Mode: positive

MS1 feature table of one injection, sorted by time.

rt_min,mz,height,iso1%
16.74,515.332,1.8e1,-
16.74,750.746,1.8e1,-
16.75,524.505,5.8e1,-
16.75,674.653,5.4e1,-
16.75,631.592,5.3e1,-
16.75,678.677,5.1e1,-
16.75,656.594,4.9e1,-
16.75,623.616,4.7e1,-
16.75,672.636,4.6e1,-
16.75,629.562,4.4e1,-
16.75,730.697,3.1e1,-
16.75,527.517,3.0e1,-
16.75,397.310,2.9e1,-
16.75,338.339,2.1e1,-
16.75,399.313,2.0e1,-
16.75,705.696,2.0e1,-
16.75,505.420,2.0e1,-
16.75,712.679,1.8e1,-
16.75,422.323,1.4e1,-
16.75,906.823,1.2e1,-
16.76,635.616,5.6e1,-
16.76,688.648,4.4e1,-
16.76,615.557,3.7e1,-
16.76,549.503,3.5e1,-
16.76,469.913,3.4e1,-
16.76,103.956,2.1e1,-
16.76,802.780,2.1e1,-
16.76,783.554,2.0e1,-
16.77,660.626,6.6e1,-
16.77,630.579,6.2e1,-
16.77,609.592,6.1e1,-
16.77,621.594,5.0e1,-
16.77,654.578,2.8e1,-
16.77,545.457,2.4e1,-
16.77,682.620,2.3e1,-
16.77,666.831,2.2e1,-
16.78,624.622,6.8e1,-
16.78,567.554,5.4e1,-
16.78,579.553,5.2e1,-
16.78,637.622,4.9e1,-
16.78,512.504,4.5e1,-
16.78,484.486,2.2e1,-
16.79,563.529,4.2e1,-
16.79,566.876,3.9e1,-
16.79,683.624,2.3e1,-
16.79,407.332,2.1e1,-
16.79,313.232,2.0e1,-
16.79,717.701,2.0e1,-
16.79,508.479,4.6e1,-
16.79,603.553,4.5e1,-
16.79,498.493,3.7e1,-
16.79,466.439,2.3e1,-
16.80,581.578,4.8e1,-
16.80,628.554,3.6e1,-
16.80,537.511,3.3e1,-
16.80,673.627,2.9e1,-
16.80,732.711,2.8e1,-
16.81,157.081,6.5e1,-
16.81,595.584,5.4e1,-
16.81,652.669,4.4e1,-
16.81,494.462,3.9e1,-
16.81,535.483,3.8e1,-
16.81,583.598,3.8e1,-
16.81,714.668,3.5e1,-
16.81,569.571,3.4e1,-
16.81,742.702,2.8e1,-
16.81,720.714,2.6e1,-
16.82,522.491,6.2e1,-
16.82,565.544,5.5e1,-
16.82,547.490,3.7e1,-
16.82,587.502,2.9e1,-
16.82,695.643,2.3e1,-
16.82,686.444,1.3e1,-
16.83,656.590,5.1e1,-
16.83,586.522,4.8e1,-
16.83,605.567,4.7e1,-
16.83,520.482,4.3e1,-
16.83,541.552,2.7e1,-
16.83,557.485,2.4e1,-
16.83,427.308,1.8e1,-
16.83,719.720,1.5e1,-
16.84,619.589,5.5e1,-
16.84,535.492,3.7e1,-
16.84,700.663,3.6e1,-
16.84,710.646,2.1e1,-
16.84,519.460,1.9e1,-
16.84,326.876,1.8e1,-
16.84,537.908,1.8e1,-
16.84,614.561,5.7e1,-
16.84,621.603,5.4e1,-
16.84,702.676,4.7e1,-
16.84,666.692,4.5e1,-
16.84,553.546,4.3e1,-
16.84,677.665,3.7e1,-
16.84,532.472,3.7e1,-
16.84,598.509,2.4e1,-
16.84,470.464,2.3e1,-
16.85,624.633,6.5e1,-
16.85,526.524,6.0e1,-
16.85,670.617,3.9e1,-
16.85,698.660,2.6e1,-
16.85,730.689,2.5e1,-
16.85,855.200,2.1e1,-
16.86,638.643,6.4e1,-
16.86,414.265,5.5e1,-
16.86,688.662,4.7e1,-
16.86,603.549,4.7e1,-
16.86,663.440,2.8e1,-
16.86,484.479,2.8e1,-
16.86,653.548,2.3e1,-
16.86,429.312,1.7e1,-
16.87,510.496,5.1e1,-
16.87,649.630,4.8e1,-
16.87,584.500,3.0e1,-
16.87,544.476,2.8e1,-
16.87,514.530,2.1e1,-
16.87,654.666,2.1e1,-
16.87,529.423,1.9e1,-
16.87,102.126,1.5e1,-
16.88,647.611,4.6e1,-
16.88,734.741,3.9e1,-
16.88,525.514,3.4e1,-
16.88,746.716,2.1e1,-
16.88,708.489,1.3e1,-
16.89,650.636,7.0e1,-
16.89,265.960,5.9e1,-
16.89,690.675,5.5e1,-
16.89,658.618,5.5e1,-
16.89,572.507,3.3e1,-
16.89,657.596,2.9e1,-
16.89,518.464,2.8e1,-
16.90,560.512,5.2e1,-
16.90,589.541,4.5e1,-
16.90,539.523,4.0e1,-
16.90,129.985,2.6e1,-
16.90,521.481,2.6e1,-
16.90,136.022,1.2e1,-
16.90,621.593,7.0e1,-
16.90,552.168,6.7e1,-
16.90,602.551,6.7e1,-
16.90,540.542,6.5e1,-
16.90,579.560,6.4e1,-
16.90,597.609,5.0e1,-
16.90,537.505,4.8e1,-
16.90,631.576,3.9e1,-
16.90,716.678,3.5e1,-
16.91,567.550,5.6e1,-
16.91,704.672,4.9e1,-
16.91,665.660,3.4e1,-
16.91,668.598,3.1e1,-
16.91,732.718,3.0e1,-
16.91,498.492,2.9e1,-
16.91,671.591,2.5e1,-
16.91,565.176,2.2e1,-
16.91,611.506,1.5e1,-
16.92,605.576,6.5e1,-
16.92,652.646,6.3e1,-
16.92,394.300,6.1e1,-
16.92,540.531,5.7e1,-
16.92,627.547,3.8e1,-
16.92,532.484,3.6e1,-
16.92,447.887,1.5e1,-
16.93,660.627,6.9e1,-
16.93,676.654,6.6e1,-
16.93,610.620,6.4e1,-
16.93,157.081,6.1e1,-
16.93,633.590,5.5e1,-
16.93,508.472,5.5e1,-
16.93,678.681,5.4e1,-
16.93,563.516,4.9e1,-
16.93,564.190,3.7e1,-
16.93,718.691,3.5e1,-
16.93,639.656,3.0e1,-
16.93,703.676,2.9e1,-
16.93,605.882,2.7e1,-
16.93,544.466,2.6e1,-
16.93,484.485,2.5e1,-
16.93,557.450,1.9e1,-
16.94,690.685,5.0e1,-
16.94,496.478,4.7e1,-
16.94,730.705,2.6e1,-
16.94,726.683,2.3e1,-
16.94,530.817,1.5e1,-
16.94,304.966,1.5e1,-
16.95,595.599,5.3e1,-
16.95,637.638,4.5e1,-
16.95,688.652,4.2e1,-
16.95,716.696,3.6e1,-
16.95,535.488,3.5e1,-
16.95,469.916,3.2e1,-
16.95,494.458,3.2e1,-
16.95,613.518,3.1e1,-
16.95,689.645,3.0e1,-
16.95,480.438,2.3e1,-
16.95,478.421,2.0e1,-
16.95,870.756,1.8e1,-
16.95,502.436,1.5e1,-
16.95,638.646,6.6e1,-
16.95,664.664,5.9e1,-
16.95,591.553,5.7e1,-
16.95,512.503,4.9e1,-
16.95,611.621,4.8e1,-
16.95,702.853,3.8e1,-
16.95,573.501,3.6e1,-
16.95,698.642,2.9e1,-
16.95,1042.807,1.4e1,-
16.96,658.607,6.2e1,-
16.96,551.518,5.0e1,-
16.96,589.529,4.5e1,-
16.96,634.871,3.3e1,-
16.96,641.570,3.0e1,-
16.97,609.594,5.9e1,-
16.97,635.614,5.4e1,-
16.97,614.559,5.1e1,-
16.97,575.515,4.5e1,-
16.97,611.606,3.9e1,-
16.97,615.558,3.4e1,-
16.97,102.087,1.7e1,-
16.97,681.720,1.5e1,-
16.98,619.578,5.4e1,-
16.98,498.486,2.9e1,-
16.98,542.557,2.4e1,-
16.99,623.618,5.1e1,-
16.99,443.331,2.5e1,-
16.99,714.680,2.4e1,-
16.99,514.520,2.4e1,-
16.99,527.532,2.4e1,-
16.99,511.498,2.3e1,-
17.00,609.601,5.7e1,-
17.00,690.670,5.1e1,-
17.00,688.664,4.3e1,-
17.00,558.480,2.7e1,-
17.00,665.545,2.0e1,-
17.00,401.939,1.7e1,-
17.01,627.543,3.3e1,-
17.01,211.170,1.9e1,-
17.01,313.224,1.8e1,-
17.01,341.285,6.6e1,-
17.01,193.155,4.1e1,-
17.01,572.498,3.3e1,-
17.01,746.752,2.4e1,-
17.02,685.426,6.8e1,51
17.02,284.182,5.3e1,-
17.02,680.691,3.7e1,-
17.02,254.242,2.9e1,-
17.03,284.176,4.5e1,-
17.03,692.696,4.4e1,-
17.03,1096.511,3.2e1,-
17.03,1044.543,2.4e1,-
17.04,1095.522,6.0e1,-
17.04,1164.500,2.4e1,-
17.05,1163.513,5.0e1,-
17.05,615.536,4.2e1,-
17.05,583.467,2.3e1,-
17.05,1067.534,2.1e1,-
17.05,243.940,1.0e1,-
17.06,600.539,5.9e1,-
17.06,561.500,3.8e1,-
17.06,573.492,3.7e1,-
17.06,1066.555,3.4e1,-
17.06,915.424,2.7e1,-
17.06,521.467,2.7e1,-
17.06,575.395,2.3e1,-
17.06,471.337,1.9e1,-
17.06,967.500,1.7e1,-
17.06,1134.540,1.5e1,-
17.06,617.574,5.5e1,-
17.06,718.710,4.2e1,-
17.06,694.713,3.1e1,-
17.06,715.675,2.7e1,-
17.06,773.780,1.7e1,-
17.07,663.648,4.2e1,-
17.07,507.465,3.5e1,-
17.07,958.528,2.9e1,-
17.08,526.519,7.0e1,-
17.08,595.589,7.0e1,-
17.08,603.548,6.7e1,-
17.08,553.538,6.1e1,-
17.08,702.671,5.2e1,52
17.08,589.539,5.1e1,-
17.08,411.340,4.1e1,-
17.08,756.704,2.5e1,-
17.08,735.749,2.0e1,-
17.08,927.494,1.6e1,-
17.09,560.503,6.2e1,-
17.09,656.601,5.9e1,-
17.09,706.700,4.9e1,-
17.09,655.597,3.7e1,-
17.09,492.444,3.5e1,-
17.09,705.706,3.0e1,-
17.09,466.426,2.1e1,-
17.10,651.657,5.3e1,-
17.10,707.690,2.9e1,-
17.10,129.987,2.5e1,-
17.10,355.275,2.3e1,-
17.10,543.565,2.0e1,-
17.10,694.587,2.0e1,-
17.10,827.403,1.7e1,-
17.11,577.530,6.8e1,-
17.11,680.685,6.4e1,-
17.11,637.639,6.2e1,-
17.11,670.611,5.6e1,-
17.11,730.707,3.6e1,-
17.11,519.449,3.5e1,-
17.11,393.296,3.4e1,-
17.11,528.542,3.4e1,-
17.11,559.485,3.1e1,-
17.11,399.302,3.0e1,-
17.11,713.640,2.4e1,-
17.11,673.864,2.3e1,-
17.11,782.713,1.9e1,-
17.11,429.302,1.9e1,-
17.12,647.611,6.1e1,-
17.12,642.576,6.0e1,-
17.12,496.478,5.4e1,-
17.12,659.612,4.8e1,-
17.12,716.681,4.7e1,-
17.12,573.502,3.6e1,-
17.12,464.411,2.1e1,-
17.12,143.063,1.6e1,-
17.12,672.629,6.5e1,-
17.12,686.648,6.4e1,-
17.12,572.505,6.0e1,-
17.12,685.644,3.6e1,-
17.12,790.509,2.9e1,-
17.12,468.439,2.4e1,-
17.13,510.497,6.4e1,-
17.13,677.649,5.2e1,-
17.13,506.458,4.6e1,-
17.13,555.560,4.5e1,-
17.13,547.491,3.8e1,-
17.13,897.445,1.6e1,-
17.14,631.575,6.2e1,-
17.14,600.545,5.9e1,-
17.14,702.848,5.0e1,-
17.14,643.576,4.1e1,-
17.14,494.460,4.0e1,-
17.15,633.607,6.7e1,-
17.15,629.564,5.7e1,-
17.15,546.490,5.2e1,-
17.15,645.595,4.8e1,-
17.15,558.492,4.4e1,-
17.15,587.515,4.1e1,-
17.15,720.711,3.7e1,-
17.15,513.506,3.3e1,-
17.15,530.464,3.2e1,-
17.15,486.497,2.4e1,-
17.15,452.407,2.2e1,-
17.15,243.939,2.0e1,-
17.16,368.388,6.7e1,-
17.16,663.648,5.9e1,-
17.16,566.884,5.4e1,-
17.16,627.530,3.8e1,-
17.16,511.492,3.3e1,-
17.16,605.893,2.5e1,-
17.17,362.924,6.7e1,-
17.17,560.511,6.6e1,-
17.17,508.473,5.5e1,-
17.17,556.564,5.1e1,-
17.17,443.321,3.6e1,-
17.17,570.467,2.9e1,-
17.17,470.469,2.1e1,-
17.17,326.869,2.0e1,-
17.17,483.458,1.8e1,-
17.17,567.549,6.0e1,-
17.17,559.500,2.9e1,-
17.17,530.828,2.3e1,-
17.17,719.678,2.1e1,-
17.17,493.444,2.1e1,-
17.17,499.506,1.8e1,-
17.18,686.638,5.6e1,-
17.18,525.513,4.3e1,-
17.18,494.465,4.1e1,-
17.18,484.478,3.8e1,-
17.18,699.651,3.4e1,-
17.18,726.667,3.3e1,-
17.18,731.724,2.8e1,-
17.18,480.432,2.6e1,-
17.18,341.260,2.4e1,-
17.19,675.648,6.8e1,-
17.19,498.493,5.0e1,-
17.19,689.658,4.6e1,-
17.19,537.511,4.6e1,-
17.19,906.823,2.8e1,-
17.19,186.146,2.4e1,-
17.20,635.617,6.9e1,-
17.20,551.525,6.5e1,-
17.20,670.610,6.1e1,-
17.20,542.550,4.6e1,-
17.20,469.919,4.3e1,-
17.20,1027.528,3.9e1,-
17.20,561.509,3.8e1,-
17.20,934.496,3.0e1,-
17.20,746.723,2.6e1,-
17.20,673.877,2.5e1,-
17.20,490.431,2.2e1,-
17.21,512.504,5.5e1,-
17.21,539.524,5.3e1,-
17.21,691.683,4.2e1,-
17.21,482.463,3.1e1,-
